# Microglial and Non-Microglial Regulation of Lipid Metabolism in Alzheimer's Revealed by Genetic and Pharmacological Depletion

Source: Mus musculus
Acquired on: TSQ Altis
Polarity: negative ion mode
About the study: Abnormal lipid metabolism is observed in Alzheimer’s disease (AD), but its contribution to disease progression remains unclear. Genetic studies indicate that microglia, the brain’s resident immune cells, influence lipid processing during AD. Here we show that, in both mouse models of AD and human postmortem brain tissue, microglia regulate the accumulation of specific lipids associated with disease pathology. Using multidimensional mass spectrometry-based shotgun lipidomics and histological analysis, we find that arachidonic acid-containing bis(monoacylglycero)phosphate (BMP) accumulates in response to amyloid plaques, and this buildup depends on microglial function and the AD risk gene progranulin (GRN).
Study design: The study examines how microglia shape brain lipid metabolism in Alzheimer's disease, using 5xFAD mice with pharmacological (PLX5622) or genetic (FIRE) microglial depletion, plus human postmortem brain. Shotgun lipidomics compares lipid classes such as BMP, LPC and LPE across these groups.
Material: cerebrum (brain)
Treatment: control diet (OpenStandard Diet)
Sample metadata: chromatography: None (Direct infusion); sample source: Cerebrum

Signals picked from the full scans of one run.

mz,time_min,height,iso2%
634.2,0.51,5.4e4,-
672.2,0.51,5.1e4,-
759.6,0.51,4.1e4,-
780.2,0.51,3.8e4,-
980.4,0.51,3.3e4,-
824.3,0.51,3.0e4,-
949.3,0.51,2.5e4,-
744.7,0.52,1.1e5,-
680.4,0.52,7.6e4,-
857.5,0.52,6.8e4,-
919.2,0.52,5.2e4,-
813.2,0.52,4.9e4,-
847.8,0.52,4.8e4,-
633.4,0.52,4.2e4,-
736.8,0.52,4.2e4,-
829.5,0.52,3.8e4,-
905.9,0.52,2.6e4,-
770.5,0.53,7.7e4,-
896.5,0.53,5.8e4,-
766.2,0.53,5.5e4,-
721.9,0.53,5.3e4,-
638.3,0.53,4.1e4,-
793.0,0.53,3.7e4,-
909.1,0.53,3.6e4,-
994.7,0.53,3.6e4,-
932.1,0.53,2.7e4,-
973.8,0.53,2.5e4,-
697.8,0.55,5.5e4,-
614.3,0.55,5.1e4,-
758.8,0.55,4.6e4,-
879.3,0.55,4.5e4,-
870.2,0.55,3.9e4,-
948.5,0.55,3.4e4,-
971.1,0.55,3.0e4,-
976.8,0.55,3.0e4,-
893.2,0.55,2.8e4,-
979.1,0.55,2.7e4,-
967.9,0.55,2.5e4,-
726.8,0.56,7.3e4,-
738.9,0.56,6.3e4,-
